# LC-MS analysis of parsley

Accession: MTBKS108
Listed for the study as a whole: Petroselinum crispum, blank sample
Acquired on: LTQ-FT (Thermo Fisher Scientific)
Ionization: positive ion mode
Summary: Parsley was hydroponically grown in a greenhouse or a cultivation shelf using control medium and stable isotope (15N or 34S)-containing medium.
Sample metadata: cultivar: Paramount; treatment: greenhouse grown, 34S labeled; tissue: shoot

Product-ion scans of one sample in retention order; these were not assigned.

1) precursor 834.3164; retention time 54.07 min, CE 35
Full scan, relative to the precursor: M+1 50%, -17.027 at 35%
471.1908: 100
453.2015: 98
489.0856: 72
309.1335: 50
434.9711: 20
327.1555: 18
599.1253: 17
635.3112: 16
616.7136: 13
652.8547: 12
445.2718: 10
302.2229: 10
802.4630: 10
617.3431: 10

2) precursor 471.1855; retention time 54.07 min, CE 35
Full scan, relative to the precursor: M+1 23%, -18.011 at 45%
453.2398: 100
309.1110: 44
454.1354: 36
462.5107: 29
253.1874: 27
333.1056: 25
411.2353: 25
456.2682: 24
417.1602: 23
434.9032: 22
325.0984: 19
383.2948: 19
223.0782: 17
425.2394: 17

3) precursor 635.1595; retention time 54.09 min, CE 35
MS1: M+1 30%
255.0373: 100
503.0957: 99
301.2008: 20
387.1870: 6
548.9693: 5
417.0604: 4
617.1024: 4
616.1978: 2
459.1790: 2

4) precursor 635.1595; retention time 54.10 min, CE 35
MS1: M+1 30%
504.0726: 100
255.0593: 57
256.1656: 55
503.0720: 21
302.1350: 16
301.0683: 8
618.3099: 7
549.9561: 6
388.1364: 5
418.2573: 4
297.3511: 3
417.0756: 3

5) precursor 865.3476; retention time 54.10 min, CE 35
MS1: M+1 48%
271.1173: 100
433.1276: 51
272.0861: 43
434.1611: 43
704.4170: 22
848.2709: 13
519.3380: 10
520.1785: 5
414.9869: 4
379.2728: 4
703.7131: 4
728.4022: 3
841.3918: 3
685.4120: 3

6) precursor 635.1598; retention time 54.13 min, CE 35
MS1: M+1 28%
504.1243: 100
255.1446: 67
256.1052: 53
503.2440: 33
301.1165: 15
302.0865: 15
388.1234: 8
549.9700: 7
618.3016: 6
418.1102: 5
387.0897: 3
460.0543: 2

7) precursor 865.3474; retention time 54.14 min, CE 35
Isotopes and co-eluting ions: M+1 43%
271.0497: 100
433.0931: 51
272.0410: 44
434.1531: 38
704.4654: 18
686.3142: 12
520.0032: 12
847.9778: 9
398.1000: 4
822.3845: 4
416.4049: 4
830.5785: 4
397.2566: 4
703.5293: 4

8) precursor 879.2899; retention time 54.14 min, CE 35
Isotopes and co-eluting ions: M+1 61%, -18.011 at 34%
519.1246: 100
271.1169: 48
861.1487: 31
433.2123: 9
631.2076: 5
613.1045: 5
549.0717: 4
840.4207: 2
475.0270: 2

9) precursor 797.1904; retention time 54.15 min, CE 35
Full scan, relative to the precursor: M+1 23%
519.0683: 100
271.0364: 84
549.1923: 7
433.0652: 6
651.1258: 6
710.9833: 3
475.1503: 3
634.5225: 2
403.2993: 2

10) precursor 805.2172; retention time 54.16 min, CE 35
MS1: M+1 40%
519.1022: 100
271.0318: 81
433.0611: 10
520.1845: 7
559.2655: 6
521.2043: 5
272.0896: 4
475.1332: 4
721.2082: 3
501.1066: 2
789.2982: 2

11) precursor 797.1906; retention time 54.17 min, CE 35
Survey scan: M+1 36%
519.0813: 100
271.0428: 66
433.1380: 9
651.2164: 7
549.1076: 6
711.0587: 4
475.0873: 3

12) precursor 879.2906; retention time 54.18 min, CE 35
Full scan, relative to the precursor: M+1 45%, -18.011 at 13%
519.0954: 100
271.1065: 62
860.9892: 44
433.0265: 10
631.1557: 7
475.0390: 6
549.0800: 5
613.2750: 5
301.0984: 5
843.3538: 4

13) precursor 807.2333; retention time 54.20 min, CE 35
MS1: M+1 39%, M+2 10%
519.1003: 100
271.0095: 87
433.0192: 8
559.1979: 6
520.0713: 4
501.1640: 3
475.0530: 3
721.1719: 3
272.0821: 3
789.2629: 2

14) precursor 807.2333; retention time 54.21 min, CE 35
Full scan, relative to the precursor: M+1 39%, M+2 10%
520.1027: 100
271.0641: 96
519.0854: 70
272.0733: 50
434.1499: 8
433.1321: 8
560.1591: 7
501.0784: 4
790.3215: 4
542.2609: 3
559.2134: 3
475.2232: 3
476.3024: 3
722.2039: 3

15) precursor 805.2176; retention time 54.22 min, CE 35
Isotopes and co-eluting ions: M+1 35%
519.1357: 100
271.1229: 77
433.0445: 10
557.2137: 7
787.3307: 3
475.1616: 3
719.0927: 3
501.0770: 2

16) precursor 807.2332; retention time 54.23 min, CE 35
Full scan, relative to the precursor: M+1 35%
271.0342: 100
519.0828: 92
520.0898: 81
272.1552: 43
560.2491: 9
433.0065: 8
434.1606: 7
559.1911: 6
790.1898: 4
475.1425: 4
313.1390: 3
476.1694: 3
722.0831: 2
502.2150: 2

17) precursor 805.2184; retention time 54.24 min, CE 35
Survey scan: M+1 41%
519.1177: 100
271.0877: 69
433.0487: 10
557.1805: 8
787.2057: 3

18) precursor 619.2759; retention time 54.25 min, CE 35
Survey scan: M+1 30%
601.1646: 100
329.1501: 20
271.0899: 3
583.2531: 2

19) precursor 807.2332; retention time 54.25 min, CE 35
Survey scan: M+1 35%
521.1372: 100
271.0494: 95
520.1285: 86
272.0651: 65
519.1298: 51
273.1838: 30
434.1333: 12
561.2508: 9
435.2465: 7
560.3802: 7
433.0923: 6
723.2234: 4
790.8222: 4
476.0597: 3

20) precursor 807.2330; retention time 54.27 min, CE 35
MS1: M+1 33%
521.0688: 100
271.0688: 91
520.1625: 84
272.1233: 64
519.0568: 50
273.1316: 31
561.2657: 11
434.0509: 8
433.0826: 7
560.2922: 6
435.2018: 6
791.2850: 5
503.2894: 5
723.0952: 4

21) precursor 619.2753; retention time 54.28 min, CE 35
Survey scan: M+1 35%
601.1691: 100
329.2185: 20
575.3984: 3
271.0527: 3
315.2172: 3
583.2311: 3
273.2494: 3
438.1564: 2

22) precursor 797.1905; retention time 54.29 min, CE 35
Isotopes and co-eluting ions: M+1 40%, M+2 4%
520.1796: 100
271.0364: 68
519.0805: 58
272.1371: 36
652.1524: 8
434.1885: 5
550.0892: 5
780.1644: 4
475.2876: 3
712.3359: 3
502.2660: 3
433.0950: 3
501.2772: 3
711.7125: 3

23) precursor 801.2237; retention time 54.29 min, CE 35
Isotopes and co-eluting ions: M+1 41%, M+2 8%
301.0983: 100
286.1618: 8
783.2680: 5

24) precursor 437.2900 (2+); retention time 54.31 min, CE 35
402.2781: 100
490.2849: 95
446.2841: 62
534.2779: 37
419.0266: 36
476.2781: 36
366.8474: 32
411.1469: 27
427.9187: 21
323.0986: 19
415.3548: 19
393.0327: 18
309.2059: 14
578.3171: 11

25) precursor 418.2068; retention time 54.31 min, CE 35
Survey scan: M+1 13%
283.9769: 100
400.1939: 37
134.9756: 35
337.1478: 17
248.7855: 14
271.0024: 12
355.1661: 12
371.3842: 9
383.0852: 8
255.1149: 8
382.2612: 7
373.3611: 7
408.4110: 7
351.0976: 6

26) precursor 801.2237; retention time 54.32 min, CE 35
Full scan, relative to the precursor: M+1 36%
301.0754: 100
285.9815: 8
783.2028: 7

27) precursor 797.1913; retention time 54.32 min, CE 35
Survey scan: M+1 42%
520.0811: 100
271.0237: 71
519.1100: 47
272.0551: 40
652.2257: 8
434.1841: 8
780.2413: 5
433.1125: 5
711.9094: 5
550.3100: 4
651.1992: 3
635.1640: 3
476.2214: 3
549.6181: 3

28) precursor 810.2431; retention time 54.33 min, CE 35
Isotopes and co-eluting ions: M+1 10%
522.2064: 100
272.1227: 84
271.0847: 75
521.0451: 70
520.1446: 64
273.0559: 43
519.0413: 27
274.1487: 22
435.1829: 10
433.2224: 8
434.1601: 7
791.8881: 6
562.2252: 6
561.3897: 6

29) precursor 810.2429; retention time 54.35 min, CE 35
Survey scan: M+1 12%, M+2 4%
521.1265: 100
522.2019: 97
520.1655: 91
271.0932: 90
272.0729: 86
273.0757: 49
519.0709: 31
274.1331: 20
562.3021: 11
792.3452: 7
434.1859: 7
561.2412: 6
724.1882: 5
435.0641: 5

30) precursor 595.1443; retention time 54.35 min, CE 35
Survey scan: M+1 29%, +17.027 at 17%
286.9918: 100
309.1559: 89
329.2097: 69
301.1468: 55
577.2606: 40
463.1371: 24
395.1465: 23
431.1493: 11
576.5792: 9
433.2930: 8
365.2499: 7
541.1474: 6
449.2137: 5
559.5461: 4

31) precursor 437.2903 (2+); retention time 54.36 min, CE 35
402.2306: 100
419.2354: 49
411.1942: 23
476.1474: 20
367.2331: 16
353.0442: 15
446.2089: 15
455.1824: 15
490.3823: 14
415.0683: 14
347.3004: 13
520.2349: 13
349.2824: 12
393.1951: 11

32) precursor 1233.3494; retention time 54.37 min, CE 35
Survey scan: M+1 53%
1149.9929: 100
895.4861: 88
871.1392: 64
894.3528: 54
946.9519: 45
899.5457: 33
427.1842: 32
775.3091: 30
801.3029: 22
1071.3232: 22
555.3519: 21
639.2628: 19
403.1059: 19
923.8878: 13

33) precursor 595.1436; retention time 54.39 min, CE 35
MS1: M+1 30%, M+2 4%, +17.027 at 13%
287.1637: 100
309.0562: 82
329.1796: 58
577.1819: 48
301.1656: 33
395.1642: 22
463.1498: 16
431.0686: 9
353.0803: 6
413.2133: 5
559.1144: 4
449.2067: 4
540.8771: 4
433.3170: 4

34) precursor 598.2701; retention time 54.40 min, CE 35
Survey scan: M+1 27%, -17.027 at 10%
406.9951: 100
424.8541: 84
389.0185: 76
387.1562: 72
369.0254: 57
230.9407: 53
351.2869: 47
248.9659: 31
302.9777: 25
406.2385: 25
247.1833: 22
370.9415: 18
580.1805: 17
405.0601: 15

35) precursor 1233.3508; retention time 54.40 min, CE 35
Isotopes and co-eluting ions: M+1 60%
1146.3557: 100
914.3241: 93
929.5300: 62
805.7363: 49
947.2117: 45

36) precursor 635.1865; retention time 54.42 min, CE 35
271.0950: 100
255.0750: 23
503.0956: 21
433.0829: 14
387.1630: 3
301.1176: 3

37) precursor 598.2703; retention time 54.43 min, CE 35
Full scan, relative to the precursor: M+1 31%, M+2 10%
387.0673: 100
406.8640: 98
424.8105: 70
388.9928: 69
230.9570: 48
351.1381: 39
248.8372: 37
369.2781: 37
303.0755: 22
265.1970: 21
285.0748: 12
320.7461: 12
370.9307: 11
261.0308: 10

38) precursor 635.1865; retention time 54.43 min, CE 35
271.0646: 100
272.0803: 93
434.1639: 23
504.0510: 23
256.0965: 14
255.1029: 13
433.0222: 9
503.2371: 8
474.1363: 4
618.3334: 3
302.1780: 2
559.2606: 2

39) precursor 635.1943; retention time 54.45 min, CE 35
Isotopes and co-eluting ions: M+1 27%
271.0473: 100
433.0864: 15
255.0428: 12
503.0491: 11

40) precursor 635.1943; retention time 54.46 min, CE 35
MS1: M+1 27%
271.0699: 100
272.0513: 97
434.1192: 23
504.1172: 14
433.0604: 11
255.0578: 11
256.0563: 8
474.1990: 4
503.0128: 3
302.1446: 2

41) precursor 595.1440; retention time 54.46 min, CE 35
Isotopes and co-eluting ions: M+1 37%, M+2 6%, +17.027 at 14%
578.0882: 100
287.1512: 79
288.1038: 69
310.0629: 61
329.1919: 48
309.2434: 46
330.2018: 42
301.2798: 34
396.1186: 30
302.2123: 22
464.0932: 18
560.2454: 15
431.9552: 12
394.8607: 10

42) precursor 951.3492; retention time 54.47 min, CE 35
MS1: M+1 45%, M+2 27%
933.0845: 100
519.0936: 93
685.4003: 12
907.4625: 11
915.0414: 10
859.5541: 9
271.1276: 8
626.7363: 8
642.6526: 5
703.1027: 5
451.1459: 4
509.3676: 3
615.0181: 3
875.0576: 3

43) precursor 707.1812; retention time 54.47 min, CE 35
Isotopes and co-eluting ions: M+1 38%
271.0762: 100
519.0665: 31
621.1699: 7
689.4216: 3
433.1021: 3
475.1287: 3
459.1207: 3

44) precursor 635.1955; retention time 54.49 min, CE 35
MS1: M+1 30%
271.0486: 100
433.0684: 16
503.1281: 7
255.0562: 7
473.1760: 2

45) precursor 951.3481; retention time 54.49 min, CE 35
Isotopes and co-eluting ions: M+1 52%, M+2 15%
933.0901: 100
519.1594: 57
271.1980: 13
935.6953: 9
798.2048: 7
397.0025: 6
433.0892: 5
919.6424: 5
758.4658: 4
775.4366: 4
684.3516: 3
917.2662: 3
859.4611: 3
475.3497: 3

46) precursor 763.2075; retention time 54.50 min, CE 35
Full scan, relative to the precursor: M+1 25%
519.1283: 100
271.0520: 37
515.2343: 7
433.0953: 6
475.1003: 4
497.1144: 4
677.0467: 3
744.7233: 3
745.3331: 3
313.0960: 2

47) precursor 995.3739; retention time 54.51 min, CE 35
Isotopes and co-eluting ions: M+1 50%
519.0894: 100
747.2560: 7
433.0070: 6
729.4119: 6
977.0978: 4
403.2374: 3
349.0661: 3
313.2578: 3
711.3828: 3
475.1627: 3
561.1683: 2

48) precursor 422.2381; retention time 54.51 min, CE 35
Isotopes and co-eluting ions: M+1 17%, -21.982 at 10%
269.0473: 100
162.9295: 18
403.7576: 18
404.4634: 13
145.0313: 11
413.1052: 11
267.2385: 10
405.1358: 8
377.9496: 7
359.1284: 6
394.0816: 6
338.3934: 6
295.8714: 6
366.1936: 6

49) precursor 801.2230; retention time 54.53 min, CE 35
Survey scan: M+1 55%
301.1043: 100
302.1521: 66
784.1812: 17
286.1418: 10
287.1671: 5
766.0451: 4

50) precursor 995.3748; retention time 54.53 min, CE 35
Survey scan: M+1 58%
519.1926: 100
747.2814: 13
433.1149: 6
977.2131: 4
475.0480: 4
729.2877: 4
951.2539: 3
867.3354: 3
959.2433: 3
833.3629: 2

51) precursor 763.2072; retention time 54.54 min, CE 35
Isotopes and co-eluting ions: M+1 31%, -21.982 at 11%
519.1116: 100
271.0949: 40
515.2872: 7
475.1083: 7
745.1259: 5
433.1587: 5
497.1736: 5
313.1769: 3

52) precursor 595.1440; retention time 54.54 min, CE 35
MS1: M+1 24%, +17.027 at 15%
287.1232: 100
288.0945: 85
578.0840: 77
310.1439: 76
308.9886: 65
330.1210: 47
329.1190: 39
302.1779: 25
396.2097: 19
300.9527: 16
395.3441: 16
464.0023: 16
542.2346: 14
552.2067: 14

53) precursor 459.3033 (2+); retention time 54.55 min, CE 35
490.2637: 100
441.2821: 84
431.8910: 70
402.1142: 69
534.4460: 49
445.9045: 44
308.9782: 39
177.0233: 32
446.6137: 31
411.1082: 30
367.0163: 27
381.4669: 24
520.3083: 21
327.1954: 20

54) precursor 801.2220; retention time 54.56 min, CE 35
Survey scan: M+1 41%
301.0465: 100
302.1327: 64
784.2730: 12
286.1868: 8
287.1588: 5
766.4030: 3
640.0773: 2

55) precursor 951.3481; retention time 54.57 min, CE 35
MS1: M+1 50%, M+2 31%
934.2227: 100
520.2081: 33
519.2410: 27
433.2106: 20
908.3829: 17
272.1486: 13
772.4201: 12
643.4355: 10
271.2506: 10
916.2528: 9
736.7292: 9
326.0978: 8
805.2432: 8
686.2973: 7

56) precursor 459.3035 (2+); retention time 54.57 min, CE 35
446.2919: 100
534.3017: 78
490.4455: 53
441.2087: 42
366.8460: 29
449.8284: 24
323.0403: 24
410.9398: 23
308.9351: 23
402.3393: 20
432.3838: 19
283.3225: 17
476.3464: 16
371.2910: 15

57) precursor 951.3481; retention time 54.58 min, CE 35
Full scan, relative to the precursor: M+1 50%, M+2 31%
453.1528: 100
935.1833: 75
801.3099: 67
917.4090: 52
519.1320: 41
815.5519: 35
520.1116: 31
899.3374: 27
308.9957: 26
881.0574: 20
597.0377: 20
328.7921: 19
790.5622: 19
521.2794: 19

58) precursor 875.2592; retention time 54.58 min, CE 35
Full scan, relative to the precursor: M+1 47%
519.1045: 100
857.1783: 92
271.1803: 57
627.2049: 18
864.0013: 13
813.1965: 12
433.1815: 11
591.4303: 10
625.3000: 8
609.2276: 8
839.3381: 7
771.8130: 6
856.3828: 6
584.3170: 6

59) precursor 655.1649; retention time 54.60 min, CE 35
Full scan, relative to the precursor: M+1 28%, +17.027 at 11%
207.1076: 100
287.1399: 82
369.1304: 67
637.2911: 14
329.1614: 14
636.5406: 11
350.8777: 10
271.2432: 5
272.1860: 5
273.1013: 4
522.4148: 4
623.2917: 4
353.1382: 4
449.1072: 3

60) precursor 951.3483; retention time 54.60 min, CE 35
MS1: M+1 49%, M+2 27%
453.2433: 100
935.5549: 64
934.8251: 64
801.0948: 64
899.3203: 45
917.3624: 38
687.3127: 36
519.1965: 34
772.5523: 32
909.5643: 30
521.0902: 27
597.2068: 26
543.3472: 24
610.1414: 22

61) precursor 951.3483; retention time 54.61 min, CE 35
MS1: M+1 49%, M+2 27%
519.0764: 100
933.9722: 99
520.2001: 84
772.4803: 37
939.1465: 34
270.9659: 30
272.0927: 25
643.1074: 23
881.5181: 20
908.6293: 13
738.5955: 11
416.4528: 11
823.6061: 11
771.8680: 10

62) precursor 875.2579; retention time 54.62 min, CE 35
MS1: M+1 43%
519.1635: 100
857.1990: 83
271.1897: 38
792.5964: 10
699.3572: 9
813.4402: 9
537.2372: 8
433.0350: 7
627.2714: 7
667.3797: 7
839.1211: 6
609.3827: 6
357.4177: 6
349.2285: 6

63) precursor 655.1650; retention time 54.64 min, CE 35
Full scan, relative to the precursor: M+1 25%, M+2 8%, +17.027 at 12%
207.0728: 100
369.0670: 84
287.1708: 81
637.2820: 19
329.1776: 13
351.1684: 9
413.2486: 5
270.9416: 5
631.4149: 5
521.4582: 5
636.1873: 4
587.2711: 4
395.2745: 4
272.1425: 4

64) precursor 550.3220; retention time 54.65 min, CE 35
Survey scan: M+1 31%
302.1692: 100
301.0881: 71
532.1207: 40
464.1891: 25
506.3163: 11
514.0438: 11
533.2809: 9
540.8608: 8
343.2017: 7
495.0313: 6
335.3065: 6
474.8067: 5
514.9310: 5
203.1338: 5

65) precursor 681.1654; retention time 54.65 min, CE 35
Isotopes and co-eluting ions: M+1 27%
301.1288: 100
549.0873: 56
286.1584: 12
595.0524: 7
463.0751: 6
433.1433: 5
662.1212: 5
663.2147: 4
505.1262: 3
257.9817: 2

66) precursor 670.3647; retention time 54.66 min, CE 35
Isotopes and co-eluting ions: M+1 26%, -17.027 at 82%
271.0627: 100
272.0578: 77
434.0442: 22
652.2795: 17
433.0078: 17
654.8802: 5
302.2646: 4
314.9419: 3
653.0084: 3
637.8283: 3
507.7036: 3
297.1994: 3
476.8630: 3
625.2357: 2

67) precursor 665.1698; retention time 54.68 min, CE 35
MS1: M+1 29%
285.1017: 100
533.1201: 47
579.1470: 7
447.1333: 5
647.2530: 4
270.0677: 4
242.1545: 3
489.1295: 3
417.2141: 2
621.1663: 2

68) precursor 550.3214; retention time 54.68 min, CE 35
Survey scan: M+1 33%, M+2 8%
302.1266: 100
301.0941: 54
464.0644: 30
532.3021: 28
531.5770: 17
203.1063: 13
463.0678: 12
514.6806: 11
497.1721: 11
334.8664: 8
293.8096: 7
506.3283: 7
505.3604: 6
513.6737: 5

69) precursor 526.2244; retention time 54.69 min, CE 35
309.0486: 100
508.2543: 61
344.2418: 33
345.0103: 22
467.8541: 14
482.0693: 12
271.0940: 12
518.5631: 8
327.0394: 8
516.6813: 7
502.8388: 6
379.9406: 6
465.5699: 6
263.3011: 5

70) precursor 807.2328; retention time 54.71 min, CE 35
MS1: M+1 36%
519.1094: 100
271.1104: 100
559.1605: 12
433.1376: 6
789.3302: 3
501.2308: 2
721.0789: 2
313.1774: 2
475.2059: 2

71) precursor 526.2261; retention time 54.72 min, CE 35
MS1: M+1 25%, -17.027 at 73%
309.1719: 100
508.5286: 35
344.7316: 26
344.1238: 15
491.1943: 12
290.9396: 8
164.9962: 7
482.2797: 6
271.0745: 5
490.5356: 5
345.3585: 5
380.1566: 4
327.1720: 4
272.1154: 3

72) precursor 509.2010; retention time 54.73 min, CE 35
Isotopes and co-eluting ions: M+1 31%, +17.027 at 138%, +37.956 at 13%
491.2955: 100
448.8570: 25
341.3036: 22
465.1917: 16
203.0302: 14
345.0262: 9
447.4436: 9
477.3206: 9
478.2400: 7
444.0508: 7
438.8489: 7
274.0858: 7
289.1062: 6
282.9964: 6

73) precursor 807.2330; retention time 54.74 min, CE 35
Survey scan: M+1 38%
271.0750: 100
519.0782: 96
559.2939: 15
433.0620: 4
475.1969: 3
789.2437: 3
313.2012: 2
541.2668: 2
520.1902: 2

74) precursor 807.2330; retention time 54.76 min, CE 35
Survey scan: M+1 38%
520.0947: 100
271.0892: 99
519.0605: 66
272.0962: 61
560.2704: 22
559.2011: 11
434.1841: 6
433.0607: 4
313.1062: 3
542.2638: 3
790.3303: 3
789.4924: 3
722.0821: 2

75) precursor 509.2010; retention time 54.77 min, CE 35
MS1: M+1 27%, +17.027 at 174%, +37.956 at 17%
491.3257: 100
465.4200: 86
451.4131: 27
478.9687: 25
289.0484: 24
447.2985: 24
421.4854: 22
500.0139: 18
448.3475: 16
408.2739: 15
309.0149: 13
496.4961: 12
306.1682: 12
263.2173: 11

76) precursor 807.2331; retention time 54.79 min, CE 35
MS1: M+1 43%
271.0751: 100
520.0511: 79
519.1016: 63
272.0073: 53
560.3388: 19
559.2026: 11
790.1440: 5
433.1365: 3
313.1520: 2
542.3301: 2

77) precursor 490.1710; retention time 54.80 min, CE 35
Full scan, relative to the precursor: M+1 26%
473.3311: 100
472.5008: 84
461.7565: 26
462.4666: 14
423.1389: 12
435.2538: 12
191.2320: 12
138.9132: 11
429.2267: 11
446.1350: 11
176.8535: 10
406.4278: 10
366.0464: 9
384.9699: 9

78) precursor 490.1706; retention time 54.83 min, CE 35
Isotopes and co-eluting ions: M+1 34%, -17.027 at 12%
473.2383: 100
472.1953: 60
428.2893: 24
462.3830: 23
450.3006: 21
340.4002: 14
458.2602: 14
430.1952: 13
471.5213: 13
446.1191: 13
271.2625: 9
239.2582: 9
461.2469: 9
319.7021: 8

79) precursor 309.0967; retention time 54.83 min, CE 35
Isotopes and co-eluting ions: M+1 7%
146.9451: 100
164.9915: 46
291.0244: 25
136.9658: 17
108.9971: 7
273.2804: 3
97.0228: 2
263.0639: 2

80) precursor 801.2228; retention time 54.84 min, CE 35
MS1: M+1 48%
301.0580: 100
286.0969: 9
783.3107: 4

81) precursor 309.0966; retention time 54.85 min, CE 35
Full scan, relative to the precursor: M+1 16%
147.0646: 100
164.9535: 41
291.0310: 27
137.0791: 15
108.9866: 7
273.1710: 3
245.1451: 3
263.0350: 2
96.9905: 2
182.9645: 2

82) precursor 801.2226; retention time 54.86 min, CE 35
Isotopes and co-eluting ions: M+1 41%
301.0170: 100
286.1161: 10
783.2703: 5
258.1055: 2

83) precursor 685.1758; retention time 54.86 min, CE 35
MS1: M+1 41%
317.1052: 100
271.0467: 77
369.1188: 76
207.0444: 65
666.9442: 28
359.0678: 16
433.1731: 10
302.0891: 6
351.0074: 5
429.2640: 5
425.1699: 4
461.1738: 4
553.3094: 4
625.2654: 3

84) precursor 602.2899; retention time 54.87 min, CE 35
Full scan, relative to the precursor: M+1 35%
455.3190: 100
310.1292: 98
180.9214: 47
584.3266: 24
370.1858: 23
293.1647: 22
473.1595: 15
275.1776: 12
235.0608: 9
454.6586: 5
527.2833: 5
433.3893: 3
247.1073: 3
540.3602: 2

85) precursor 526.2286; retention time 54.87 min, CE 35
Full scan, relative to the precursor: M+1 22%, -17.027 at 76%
310.1005: 100
309.0145: 53
509.4641: 31
345.8638: 21
344.9381: 19
380.3430: 10
491.7706: 7
483.1834: 6
343.9528: 5
291.0375: 5
508.3304: 5
469.6710: 5
291.9779: 4
381.2181: 4

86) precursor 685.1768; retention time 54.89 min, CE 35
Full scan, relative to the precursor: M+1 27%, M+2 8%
317.0564: 100
271.0458: 76
369.1148: 63
206.9293: 47
359.1974: 12
667.2048: 12
433.0554: 10
479.0819: 7
425.1551: 6
351.1184: 6
302.1444: 5
666.5654: 5
505.3140: 4
461.1320: 3

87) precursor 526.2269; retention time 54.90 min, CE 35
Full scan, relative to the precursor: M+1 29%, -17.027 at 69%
310.1177: 100
309.0414: 83
345.8015: 48
509.5117: 42
344.8567: 21
380.0560: 14
380.9526: 13
279.0532: 11
363.0709: 11
382.8422: 7
439.3218: 7
243.0935: 7
397.2836: 6
518.5668: 6

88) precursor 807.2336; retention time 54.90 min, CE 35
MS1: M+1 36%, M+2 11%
521.0861: 100
271.0391: 94
272.1094: 71
519.1674: 52
273.1686: 45
520.1147: 45
561.3727: 19
791.2203: 17
560.6038: 12
559.1880: 6
646.4434: 6
435.2407: 5
675.2967: 5
543.2558: 4

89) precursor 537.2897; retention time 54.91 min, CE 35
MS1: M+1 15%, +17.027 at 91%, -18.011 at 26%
519.3230: 100
449.9387: 61
520.2894: 33
479.2322: 28
289.1109: 27
235.1311: 26
471.3154: 24
459.1866: 23
501.9744: 22
403.3975: 22
500.0781: 22
437.2672: 20
295.7256: 19
176.9303: 19

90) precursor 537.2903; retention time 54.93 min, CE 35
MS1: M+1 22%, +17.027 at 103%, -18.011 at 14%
519.1887: 100
403.1606: 33
522.1740: 31
477.1149: 23
506.4180: 21
271.0986: 20
491.2511: 19
275.1663: 19
418.1135: 18
521.0574: 17
449.3273: 15
518.0692: 13
500.3126: 11
494.1456: 11

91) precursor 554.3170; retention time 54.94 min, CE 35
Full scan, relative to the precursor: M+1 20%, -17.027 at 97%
518.9468: 100
537.0287: 60
536.1457: 26
483.2285: 12
500.5597: 11
289.2744: 10
534.2552: 9
517.9142: 7
270.8867: 6
398.3098: 5
501.1808: 5
308.8286: 5
546.5696: 4
311.1511: 4
